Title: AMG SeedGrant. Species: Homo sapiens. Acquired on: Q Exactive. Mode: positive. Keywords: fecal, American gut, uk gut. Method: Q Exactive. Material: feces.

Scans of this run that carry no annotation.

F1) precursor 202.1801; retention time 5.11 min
# mass/charge	Rel. Int.
174.185	10000
202.180	4287
184.169	3513
156.175	564

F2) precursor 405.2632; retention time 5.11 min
# mass/charge	Rel. Int.
369.242	10000
351.231	5137
333.221	4102
235.169	1619
173.096	1597
121.065	1186
209.133	1083
147.080	1050
227.142	771
247.169	695
315.210	677
299.200	660
387.252	589
285.184	545
405.262	473
93.070	457
135.080	435
119.086	427
211.148	426
109.065	401
137.096	382
241.159	367
217.159	349
153.091	331
161.096	331
95.086	318
187.111	317
199.148	288
261.185	266
323.235	264
159.080	256
147.116	244
223.148	233
293.190	228
213.127	226
121.101	225

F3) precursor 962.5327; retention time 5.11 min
# mass/charge	Rel. Int.
357.278	10000
392.315	7710
375.289	1219
490.283	894
339.268	364

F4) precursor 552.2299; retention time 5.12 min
# mass/charge	Rel. Int.
529.214	10000
511.203	6313
493.192	4543
413.236	2566
395.225	1342
431.247	883
89.060	230

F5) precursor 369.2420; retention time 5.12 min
# mass/charge	Rel. Int.
369.241	10000
351.232	3374
333.221	2075
235.169	1506
173.096	1487
121.065	1023
147.080	863
247.169	658
227.143	549
209.132	521
135.080	396
217.159	367
199.148	328
211.148	315
285.184	310
161.096	281
95.086	280
299.200	265
119.086	260
309.164	254
153.091	249
315.211	244
229.158	234
81.070	213
93.070	205
135.116	196
121.101	194
209.153	189
293.189	187
241.158	185
107.086	182
267.174	179
157.101	176
159.080	176
137.096	175
147.116	174

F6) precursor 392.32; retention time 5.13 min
# mass/charge	Rel. Int.
357.279	10000
149.023	3513
150.027	1842
195.138	1492
167.034	936
356.266	771
315.180	745
255.159	741
392.318	668
135.117	604
177.127	525
339.268	504
168.037	438
374.276	418
149.132	412
175.148	391
215.179	354
161.132	352
81.070	305
189.164	299
221.154	279
243.211	274
275.200	270
95.086	263
229.195	222
181.122	221
321.258	207

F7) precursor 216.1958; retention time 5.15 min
# mass/charge	Rel. Int.
174.185	10000
216.196	5195
198.185	1357
156.175	1311
87.045	692

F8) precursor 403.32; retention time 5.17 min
# mass/charge	Rel. Int.
385.310	10000
403.320	3127
367.299	1693
349.288	1487
129.091	1382
253.195	1316
323.273	769
239.179	607
227.179	604
145.101	571
213.163	497
159.117	461
257.190	459
241.195	457
226.216	455
215.179	447
255.210	423
95.086	416
135.117	400
161.132	392
147.117	324
201.163	319
281.226	301
113.096	297
109.101	288
199.148	284
111.081	279
187.148	277
149.132	267
229.195	256
121.101	246
173.132	240
107.086	227
133.101	223
175.148	208
81.070	202

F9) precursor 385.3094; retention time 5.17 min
# mass/charge	Rel. Int.
385.314	10000
367.299	1908
349.288	1744
129.091	1289
323.273	1039
253.195	909
227.179	800
215.179	672
241.194	612
135.117	599
213.164	558
95.086	552
161.132	544
145.101	510
159.117	508
107.086	504
147.117	500
255.210	464
81.070	448
121.101	433
109.101	428
187.148	427
239.179	425
111.081	414
201.163	409
133.101	368
175.148	365
163.148	357
229.194	341
113.096	338
173.133	321
257.189	297
83.086	285
105.070	271
119.085	267
149.132	266

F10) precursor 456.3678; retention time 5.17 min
# mass/charge	Rel. Int.
385.310	10000
403.320	4905
367.299	1632
129.091	1428
349.288	1198
323.273	661
253.194	486
421.330	432
227.179	294
456.369	288
215.179	231
241.195	225
213.164	207
257.190	203
145.101	202

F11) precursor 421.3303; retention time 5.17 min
# mass/charge	Rel. Int.
385.310	10000
367.299	2006
403.320	1792
349.289	1703
129.091	1095
323.273	1017
253.195	523
421.333	503
227.179	502
245.190	475
213.164	472
215.179	460
95.086	450
159.117	412
147.116	379
201.164	324
161.132	322
135.117	314
255.211	284
145.102	281
107.086	266
111.081	261
165.127	256
187.148	253
239.180	244
113.096	243
81.070	234
133.101	227
241.194	227
229.195	211
121.101	211

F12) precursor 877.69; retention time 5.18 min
# mass/charge	Rel. Int.
385.310	10000
403.320	6284
367.299	1954
349.288	1360
129.091	1248
323.272	739
421.331	504
253.194	442
241.195	259
859.659	248
227.179	238
81.034	230

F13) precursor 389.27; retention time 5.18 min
# mass/charge	Rel. Int.
371.258	10000
353.247	8828
389.266	2207
85.029	1973
335.237	1506
197.132	1469
215.143	596
312.225	594
317.227	494
271.169	433
245.153	368
159.117	362
95.086	313
145.101	305
107.086	203
307.241	202

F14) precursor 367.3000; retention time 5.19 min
# mass/charge	Rel. Int.
367.299	10000
349.288	5596
323.273	1547
307.151	1213
247.130	706
253.195	506
147.117	464
229.195	459
241.194	455
227.180	448
113.096	393
135.117	389
239.179	385
107.086	359
159.117	349
145.101	338
133.101	335
81.070	323
201.163	320
187.148	319
255.211	308
213.164	301
259.205	301
95.086	300
121.102	296
165.127	295
119.086	277
215.179	275
257.190	257
161.132	255
173.133	248
309.256	242
267.211	230
149.132	229
307.184	162
279.210	145

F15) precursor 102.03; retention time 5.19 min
# mass/charge	Rel. Int.
79.018	10000
88.024	7383
97.029	380

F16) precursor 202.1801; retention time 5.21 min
# mass/charge	Rel. Int.
174.185	10000
202.180	5552
184.169	3606
156.175	684

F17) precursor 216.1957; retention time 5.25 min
# mass/charge	Rel. Int.
174.185	10000
216.196	9243
199.169	3540
198.185	2217
156.174	1445
155.143	1184
95.086	820
81.070	726
85.102	637
87.044	522

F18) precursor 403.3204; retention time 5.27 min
# mass/charge	Rel. Int.
385.310	10000
403.320	4312
367.299	1604
349.288	1282
253.195	1127
129.091	1113
226.216	619
257.189	546
239.179	480
145.101	467
95.086	467
227.179	453
213.163	448
161.132	411
241.195	410
159.117	407
135.117	399
323.274	373
215.179	362
187.148	336
255.210	325
147.117	321
201.164	305
111.081	299
133.101	297
121.101	270
113.096	258
149.133	248
171.117	243
189.163	235

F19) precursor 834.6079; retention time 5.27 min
# mass/charge	Rel. Int.
373.273	10000
355.263	9707
426.321	4846
817.581	1246
391.283	860
337.252	522
799.570	449
319.241	253

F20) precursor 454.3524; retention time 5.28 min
# mass/charge	Rel. Int.
454.352	10000
400.328	2313
382.318	1478
418.340	381
355.263	337
373.273	327
364.307	241
143.106	230
253.195	147
254.198	135
282.231	125
401.307	113
413.266	103
324.277	98
383.293	83
192.014	76
300.686	69
110.040	69
277.957	65

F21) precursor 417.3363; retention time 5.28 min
# mass/charge	Rel. Int.
399.326	10000
381.315	7231
417.337	2905
253.195	2302
143.107	1792
363.304	1147
281.227	1080
271.206	739
115.076	733
215.179	688
109.101	641
255.210	624
135.117	595
201.164	576
125.096	540
159.117	504
149.132	496
161.133	468
213.164	468
121.101	463
199.148	453
107.086	449
323.275	447
295.242	434
81.071	431
145.101	423
187.149	374
133.101	260
95.086	255
147.116	229
227.179	225
163.148	210
203.179	201

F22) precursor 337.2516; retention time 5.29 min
# mass/charge	Rel. Int.
337.252	10000
319.241	5640
209.132	3958
227.143	2610
223.148	377
293.226	330
237.164	312
85.065	291
225.163	264
211.148	255
255.174	211
241.157	196
159.117	171
227.179	169
263.180	167
249.163	151
157.101	144
199.148	141
197.132	138
171.116	136
279.210	135
213.163	127
253.195	120
295.205	118
251.180	117

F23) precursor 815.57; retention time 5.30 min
# mass/charge	Rel. Int.
355.263	10000
373.273	8633
371.258	5303
353.247	1721
389.268	562
337.252	469
335.236	434
797.556	342
391.283	287
815.572	238
319.240	224

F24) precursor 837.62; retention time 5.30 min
# mass/charge	Rel. Int.
356.266	10000
355.263	9155
374.276	8457
373.273	6172
375.280	6064
357.269	5884
429.261	4849
428.327	3545
427.324	3376
820.594	2646
376.282	2433
358.272	1947
429.329	1699
426.320	1531
633.416	1250
632.914	1135
802.581	891
623.909	809
465.251	799
392.286	599
393.290	523
624.411	480
466.256	447
338.256	435
391.283	427
632.410	358
447.243	339
337.253	336
615.401	308
614.901	296
339.258	290
319.241	287
633.918	278
245.153	251
394.293	249
431.277	246

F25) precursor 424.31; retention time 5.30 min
# mass/charge	Rel. Int.
371.258	10000
424.305	2932
353.247	2766
335.236	800
389.268	574
101.060	352

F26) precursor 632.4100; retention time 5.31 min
# mass/charge	Rel. Int.
355.263	10000
373.273	2930
465.252	2428
447.242	1136
356.266	836
337.252	509
428.268	496
623.407	414
614.402	375
419.262	334
410.257	315
245.153	293
213.163	244
483.262	241
374.277	241

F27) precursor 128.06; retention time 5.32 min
# mass/charge	Rel. Int.
128.062	10000
82.065	3613
83.086	1981
83.049	466
82.996	432

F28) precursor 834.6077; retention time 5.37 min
# mass/charge	Rel. Int.
373.273	10000
355.263	9556
426.321	5425
817.581	1473
391.284	929
337.253	497
799.569	440

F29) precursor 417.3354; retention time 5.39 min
# mass/charge	Rel. Int.
399.326	10000
381.315	9365
417.336	5312
363.304	1700
253.195	1317
255.211	1061
109.101	1044
145.101	918
127.112	834
159.116	702
213.164	662
227.179	627
201.164	590
215.179	580
161.133	498
173.132	496
271.204	478
241.195	469
95.086	466
121.101	446
281.225	440
81.070	429
147.117	426
135.117	421
199.148	414
107.086	384
273.219	368
101.060	366
175.148	354
149.133	323
187.148	321
226.216	292
123.117	286
133.101	286
189.164	285
105.070	273

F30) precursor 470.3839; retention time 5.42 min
# mass/charge	Rel. Int.
381.315	10000
399.326	8398
417.336	6958
470.384	1448
363.304	1172
253.195	501
255.210	454
109.102	411
435.345	406
145.101	262
127.112	261
227.179	238
159.117	235
453.357	217
271.206	216
281.227	206
241.195	200

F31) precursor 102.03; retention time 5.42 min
# mass/charge	Rel. Int.
79.018	10000
88.024	6787
97.029	415
85.029	236

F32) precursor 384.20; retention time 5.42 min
# mass/charge	Rel. Int.
198.991	10000
85.102	7915
180.980	2822
99.008	473
366.325	421
283.084	293
163.148	259
101.024	211

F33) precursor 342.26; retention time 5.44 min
# mass/charge	Rel. Int.
342.263	10000
85.029	4070
283.190	1234
181.158	224
163.148	171
144.102	160

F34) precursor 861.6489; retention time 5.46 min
# mass/charge	Rel. Int.
381.315	10000
399.326	9785
417.336	6348
355.263	5215
373.273	3323
363.304	1110
81.034	1046
83.050	400
453.356	386
215.127	377
105.070	367
255.210	318
81.070	313
95.086	280
665.296	272
119.086	267
125.061	264
127.112	255
109.101	251
159.117	251
91.054	248
173.132	241
107.049	238
123.080	238
245.153	230
131.086	225
79.055	220
512.506	219
620.031	218
145.101	214
241.049	205
157.101	201

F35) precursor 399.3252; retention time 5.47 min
# mass/charge	Rel. Int.
381.315	10000
399.325	4822
249.048	1049
363.304	942
109.100	693
145.101	666
253.195	609
159.116	551
127.112	517
255.212	514
227.180	485
213.164	451
173.132	382
81.069	356
95.085	340
241.195	319
201.163	311
147.117	295
107.086	292
215.179	271
199.146	251
219.137	224
133.100	221
135.115	220
161.131	219
105.069	210
119.085	202

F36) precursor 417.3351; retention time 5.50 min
# mass/charge	Rel. Int.
381.315	10000
399.326	7095
417.336	4893
363.304	1716
255.211	1246
109.101	959
253.195	936
145.101	711
127.112	618
271.206	565
227.179	558
81.070	542
201.164	498
95.086	496
241.195	493
215.179	475
199.147	453
159.117	443
173.132	420
213.163	416
281.227	269
161.132	265
250.051	265
107.086	261
143.107	242
389.130	234
133.101	233
171.117	224
189.164	219
147.117	218
175.148	205
187.148	202

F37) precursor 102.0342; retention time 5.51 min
# mass/charge	Rel. Int.
79.018	10000
88.024	7456
97.029	411

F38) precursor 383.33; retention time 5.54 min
# mass/charge	Rel. Int.
383.331	10000
365.320	3687
203.143	3552
145.101	3386
159.116	1406
161.132	1401
119.086	1399
323.146	1375
263.164	1359
127.112	1221
133.101	1082
185.132	1073
95.049	1002
121.101	997
215.180	956
109.101	941
255.210	844
95.086	773
135.117	748
107.086	721
105.070	687
323.184	683
147.117	653
201.164	622
93.070	605
117.070	605
187.148	605
143.086	597
189.164	594
81.070	558
175.148	533
149.132	525
157.101	514
91.055	476
123.116	356
323.219	298

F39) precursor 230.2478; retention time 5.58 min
# mass/charge	Rel. Int.
230.247	10000
174.185	1910
156.174	384
188.201	288
212.236	284
212.201	210
101.060	195

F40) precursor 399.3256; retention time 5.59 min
# mass/charge	Rel. Int.
399.326	10000
381.315	5259
159.116	1884
219.138	1120
81.070	980
161.133	940
257.226	738
111.081	737
147.065	695
147.117	695
109.102	689
255.213	685
135.117	441
219.173	436
363.302	424
173.133	406
215.179	376
317.249	375
145.101	371
201.164	370
175.149	363
131.085	357
201.128	320
199.148	296
279.159	291
189.164	287
105.071	262
157.101	262
95.086	261
93.070	260
149.132	259
123.117	257
243.210	255
131.107	237
183.117	232
129.055	226
